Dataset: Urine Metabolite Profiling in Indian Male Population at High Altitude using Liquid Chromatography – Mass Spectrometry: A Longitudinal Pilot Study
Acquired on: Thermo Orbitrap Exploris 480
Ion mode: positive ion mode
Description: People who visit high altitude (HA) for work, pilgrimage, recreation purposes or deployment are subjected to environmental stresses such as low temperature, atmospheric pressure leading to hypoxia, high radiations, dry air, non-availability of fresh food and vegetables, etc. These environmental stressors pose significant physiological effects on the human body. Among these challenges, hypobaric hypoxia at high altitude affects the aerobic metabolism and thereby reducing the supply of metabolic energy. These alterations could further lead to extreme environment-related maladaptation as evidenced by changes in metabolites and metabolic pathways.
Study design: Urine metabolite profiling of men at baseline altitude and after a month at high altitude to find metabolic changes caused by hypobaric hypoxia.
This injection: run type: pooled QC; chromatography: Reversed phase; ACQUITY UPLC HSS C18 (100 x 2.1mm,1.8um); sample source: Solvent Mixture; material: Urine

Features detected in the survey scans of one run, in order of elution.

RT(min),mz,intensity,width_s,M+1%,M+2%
1.02,123.0555,7.3e6,5,-,-
1.02,255.1344,6.9e6,5,-,-
1.02,142.0864,6.5e6,4,-,-
1.02,243.1456,6.5e6,4,-,-
1.02,286.1514,6.0e6,4,-,-
1.02,302.0876,6.0e6,6,-,-
1.02,368.1572,5.6e6,8,-,-
1.02,157.0722,4.7e6,12,-,-
1.02,344.1458,4.4e6,5,-,-
1.02,300.2287,4.1e6,4,-,-
1.02,236.9986,3.6e6,5,-,-
1.02,314.0852,3.3e6,4,-,-
1.02,261.0950,3.2e6,3,-,-
1.02,274.0925,2.9e6,6,-,-
1.02,416.1308,2.9e6,8,-,-
1.02,335.0689,2.9e6,5,-,-
1.02,315.1781,2.4e6,8,-,-
1.02,121.0398,2.4e6,5,-,-
1.02,241.0797,2.2e6,5,-,-
1.02,128.1072,2.0e6,3,-,-
1.02,328.0756,1.9e6,4,-,-
1.04,286.1403,1.7e7,5,15,-
1.04,247.1405,1.4e7,5,-,-
1.04,351.1591,1.4e7,8,13,-
1.04,210.0612,1.0e7,4,-,-
1.04,407.0441,8.2e6,4,-,-
1.04,212.0049,5.0e6,5,-,-
1.04,273.1086,4.9e6,5,-,-
1.04,243.1706,4.9e6,3,-,-
1.04,248.1133,4.2e6,10,-,-
1.04,219.0979,3.5e6,8,-,-
1.04,206.1139,3.4e6,7,-,-
1.04,244.0932,3.1e6,4,-,-
1.04,175.0240,2.8e6,4,-,-
1.04,193.0346,2.7e6,4,-,-
1.04,145.0498,2.6e6,5,-,-
1.04,357.2139,2.0e6,7,-,-
1.05,150.0776,1.7e7,4,9,-
1.05,325.2525,5.9e6,3,-,-
1.05,283.1173,4.0e6,4,-,-
1.05,327.1304,3.4e6,6,-,-
1.05,247.0929,2.9e6,17,-,-
1.05,259.2384,2.8e6,4,-,-
1.07,239.2253,1.6e7,5,12,31
1.07,250.0384,1.2e7,9,-,-
1.07,469.1066,8.7e6,5,-,-
1.07,168.0658,4.4e6,7,-,-
1.07,186.0764,4.1e6,6,-,-
1.07,313.0648,3.5e6,5,-,-
1.07,337.0646,3.3e6,4,-,-
1.07,134.0450,3.2e6,13,-,-
1.07,171.1494,2.8e6,15,-,-
1.07,186.1128,2.5e6,13,-,-
1.07,291.1127,2.1e6,10,-,-
1.07,275.1606,1.9e6,8,-,-
1.09,167.0697,7.4e6,4,-,-
1.09,133.0320,4.0e6,14,-,-
1.09,201.1237,2.5e6,5,-,-
1.09,229.1440,2.2e6,11,-,-
1.09,255.1457,2.2e6,6,-,-
1.09,104.0530,2.1e6,5,-,-
1.10,247.1293,8.6e6,8,11,-
1.10,360.1408,7.1e6,5,21,-
1.10,206.0121,4.8e6,5,-,-
1.10,229.1462,4.5e6,10,-,-
1.10,228.0983,2.1e6,6,-,-
1.10,342.0514,1.9e6,7,-,-
1.12,146.1178,1.6e7,7,-,-
1.12,283.1405,1.3e7,6,19,-
1.12,184.0583,1.2e7,8,-,-
1.12,140.0344,1.2e7,6,-,-
1.12,160.0971,9.8e6,5,-,-
1.12,172.0405,6.8e6,4,-,-
1.12,229.1624,6.4e6,11,-,-
1.12,126.0915,6.2e6,6,-,-
1.12,159.0280,5.2e6,4,-,-
1.12,211.1192,4.2e6,5,-,-
1.12,238.0748,3.7e6,15,-,-
1.12,302.0851,3.3e6,6,-,-
1.12,368.1072,2.7e6,5,-,-
1.12,233.1500,2.0e6,7,-,-
1.13,162.0763,1.9e7,10,5,-
1.13,255.0956,1.3e7,7,-,-
1.13,144.1021,1.2e7,12,-,-
1.13,154.0865,5.5e6,5,-,-
1.13,158.0926,5.4e6,6,-,-
1.13,302.0988,4.8e6,5,-,-
1.13,110.0602,4.6e6,11,-,-
1.13,112.0395,3.9e6,6,-,-
1.13,124.0758,3.1e6,6,-,-
1.13,154.0977,2.9e6,4,-,-
1.13,252.0984,2.3e6,6,-,-
1.13,324.0807,2.3e6,5,-,-
1.13,176.1284,2.2e6,5,-,-
1.13,369.2139,2.0e6,14,-,-
1.13,126.0551,2.0e6,19,-,-
1.15,182.0814,1.7e7,5,7,-
1.15,242.0519,8.5e6,5,-,-
1.15,127.0616,7.0e6,4,-,-
1.15,144.0657,5.4e6,11,-,-
